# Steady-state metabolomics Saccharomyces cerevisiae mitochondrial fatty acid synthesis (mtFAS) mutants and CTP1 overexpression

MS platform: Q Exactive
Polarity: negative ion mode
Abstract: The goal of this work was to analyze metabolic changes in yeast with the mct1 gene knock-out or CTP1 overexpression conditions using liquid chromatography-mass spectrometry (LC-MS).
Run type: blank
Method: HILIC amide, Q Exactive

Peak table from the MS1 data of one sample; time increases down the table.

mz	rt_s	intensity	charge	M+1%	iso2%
282.147	167	8.4e5	-	-	-
216.125	167	8.4e5	-	-	-
255.136	167	8.3e5	-	-	-
272.115	167	8.0e5	-	-	-
204.089	168	4.0e6	-	-	-
218.105	168	2.7e6	-	-	-
227.069	168	2.3e6	-	-	-
110.073	168	2.0e6	-	-	-
151.099	168	1.5e6	-	-	-
137.084	168	1.2e6	-	-	-
106.037	168	1.2e6	-	-	-
112.052	168	1.2e6	-	-	-
217.109	168	1.2e6	-	-	-
151.026	168	9.8e5	-	-	-
141.067	168	8.6e5	-	-	-
281.248	168	8.0e5	-	-	-
125.055	168	8.0e5	-	-	-
118.045	169	1.0e6	-	-	-
131.025	169	7.8e5	-	-	-
134.895	169	2.9e6	-	-	-
112.986	169	8.9e5	-	-	-
122.040	170	9.6e5	-	-	-
298.106	170	8.8e5	-	-	-
203.094	170	4.0e6	-	-	-
253.121	170	3.7e6	-	-	-
241.121	170	3.7e6	-	-	-
226.110	170	3.6e6	-	-	-
230.105	170	3.5e6	-	-	-
176.094	170	3.3e6	-	-	-
202.110	170	3.0e6	-	-	-
254.116	170	2.9e6	-	-	-
279.111	170	2.8e6	-	-	-
265.121	170	2.6e6	-	-	-
293.127	170	2.5e6	-	-	-
296.126	170	2.5e6	-	-	-
319.142	170	2.5e6	-	-	-
280.132	170	2.3e6	-	-	-
292.132	170	2.2e6	-	-	-
268.132	170	2.1e6	-	-	-
281.115	170	1.8e6	-	-	-
332.138	170	1.8e6	-	-	-
231.100	170	1.8e6	-	-	-
283.131	170	1.8e6	-	-	-
335.137	170	1.7e6	-	-	-
271.131	170	1.6e6	-	-	-
279.100	170	1.6e6	-	-	-
346.153	170	1.6e6	-	-	-
304.132	170	1.5e6	-	-	-
283.264	170	1.5e6	-	-	-
172.088	170	1.4e6	-	-	-
333.122	170	1.4e6	-	-	-
267.136	170	1.3e6	-	-	-
310.142	170	1.2e6	-	-	-
324.121	170	1.1e6	-	-	-
145.041	170	1.1e6	-	-	-
302.116	170	1.1e6	-	-	-
203.105	170	1.0e6	-	-	-
255.136	170	9.6e5	-	-	-
190.082	170	9.5e5	-	-	-
205.110	170	9.0e5	-	-	-
248.094	170	8.5e5	-	-	-
348.132	170	8.4e5	-	-	-
234.100	170	8.0e5	-	-	-
106.045	171	3.0e6	-	-	-
169.040	171	1.2e6	-	-	-
184.027	171	1.0e6	-	-	-
106.030	171	8.9e5	-	-	-
133.016	171	2.2e6	-	-	-
103.018	171	1.8e6	-	-	-
109.005	171	1.2e6	-	-	-
144.032	171	1.1e6	-	-	-
295.106	171	9.5e5	-	-	-
121.016	171	8.7e5	-	-	-
253.084	171	3.5e6	-	-	-
146.047	171	3.3e6	-	-	-
197.058	171	2.7e6	-	-	-
154.041	171	2.0e6	-	-	-
143.049	171	1.2e6	-	-	-
182.073	171	1.2e6	-	-	-
213.053	171	1.1e6	-	-	-
206.047	171	1.0e6	-	-	-
145.016	172	2.8e6	-	-	-
121.005	172	1.2e6	-	-	-
93.013	172	1.1e6	-	-	-
288.100	172	1.0e6	-	-	-
157.016	172	9.9e5	-	-	-
166.016	172	9.7e5	-	-	-
185.071	172	1.9e6	-	-	-
106.046	172	1.1e6	-	-	-
160.035	172	8.9e5	-	-	-
151.026	172	8.2e5	-	-	-
229.121	172	1.9e6	-	-	-
255.233	172	1.5e6	-	-	-
295.142	172	1.3e6	-	-	-
228.125	172	1.3e6	-	-	-
331.142	172	1.3e6	-	-	-
277.120	172	1.3e6	-	-	-
275.105	172	1.1e6	-	-	-
295.131	172	9.7e5	-	-	-
281.127	172	9.6e5	-	-	-
